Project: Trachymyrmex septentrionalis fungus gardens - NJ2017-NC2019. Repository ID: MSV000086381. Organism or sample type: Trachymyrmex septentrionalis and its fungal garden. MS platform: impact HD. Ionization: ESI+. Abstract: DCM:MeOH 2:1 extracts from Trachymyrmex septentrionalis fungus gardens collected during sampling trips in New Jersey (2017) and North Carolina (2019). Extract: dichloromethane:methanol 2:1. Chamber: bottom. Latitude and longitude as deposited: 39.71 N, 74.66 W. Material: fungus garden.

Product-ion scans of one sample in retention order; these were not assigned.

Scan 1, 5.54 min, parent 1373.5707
strong (>30%): 1373.570
weak (<5%): 133.075 155.051 184.053 323.148 343.224 367.123 385.332 453.165 539.211 625.234 685.261 699.347 733.437 771.305 798.324 857.344 883.383 943.388 969.391 1142.478 1202.506 1370.806

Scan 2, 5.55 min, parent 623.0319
strong (>30%): 477.986 540.004 623.031
medium (5-30%): 289.931 331.945 351.951 393.963 413.970 415.966 455.984 457.979 475.988 541.005 558.015
weak (<5%): 125.966 207.158 269.926 287.935 290.915 329.949 333.940 353.947 373.959 391.969 395.962 478.985

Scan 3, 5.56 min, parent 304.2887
strong (>30%): 304.291
medium (5-30%): 80.018
weak (<5%): 105.044 121.074 134.078 147.094 188.063

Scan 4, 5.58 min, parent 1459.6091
strong (>30%): 1459.609
weak (<5%): 155.047 241.089 281.088 367.130 453.165 513.198 539.210 625.247 626.246 685.270 711.291 712.290 771.310 772.297 797.314 857.336 883.368 943.390 969.406 1029.425 1030.438 1055.443 1056.432 1141.465 1201.496 1287.526 1373.553

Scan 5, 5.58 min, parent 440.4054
strong (>30%): 283.251 340.312 440.404
medium (5-30%): 95.057 102.062 107.059 121.075 123.090 133.077 135.092 147.095 149.110 159.096 173.112 189.146 203.161 211.132 284.254 300.279 341.317
weak (<5%): 109.075 119.059 131.058 145.078 161.111 175.094 175.126 427.355

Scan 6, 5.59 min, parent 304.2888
strong (>30%): 304.288
medium (5-30%): 80.018
weak (<5%): 95.058 105.042 116.033 121.077 135.090 137.108 159.096 187.130 256.198

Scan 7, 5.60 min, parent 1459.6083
strong (>30%): 1459.608
weak (<5%): 155.049 281.086 367.132 453.169 539.208 540.212 599.227 625.244 685.268 711.288 712.292 771.309 772.308 797.325 857.350 858.349 883.364 884.366 943.390 944.378 969.398 970.408 1029.426 1055.431 1141.474 1227.504 1228.517

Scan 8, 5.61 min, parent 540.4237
strong (>30%): 283.251 340.312
medium (5-30%): 102.063 123.091 284.256 341.316 540.425
weak (<5%): 81.038 95.057 124.095 128.082 133.076 300.280 342.317 366.328 367.333

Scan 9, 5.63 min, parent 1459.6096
strong (>30%): 1459.608
weak (<5%): 155.049 281.086 367.133 453.171 539.209 540.209 599.231 625.245 685.269 711.283 712.287 771.309 797.324 798.321 857.345 883.360 884.362 943.382 969.393 970.409 1029.432 1055.438 1115.469 1141.462 1202.507 1287.524 1373.594

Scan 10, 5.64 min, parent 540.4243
strong (>30%): 283.251 340.312
medium (5-30%): 102.063 123.091 284.254 341.316 366.330 540.424
weak (<5%): 81.039 84.051 95.056 124.097 128.080 184.054 256.249 300.279 342.319 367.330 422.394 537.333

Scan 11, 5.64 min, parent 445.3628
strong (>30%): 445.362
medium (5-30%): 93.039 95.056 107.057 109.073 121.075 123.091 133.077 135.094 145.079 147.095 149.110 157.079 159.095 161.075 161.111 163.090 173.076 173.111 175.092 185.113 197.116 211.132 315.221 409.338 427.352 428.421 443.342

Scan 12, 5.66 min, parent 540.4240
strong (>30%): 283.251 340.313
medium (5-30%): 102.063 123.091 284.256 341.315 540.425
weak (<5%): 81.039 95.057 100.995 103.067 105.042 107.058 109.073 119.060 121.076 124.094 145.078 149.074 159.095 163.091 241.130 256.249 300.278 311.287 342.321 366.329 367.332
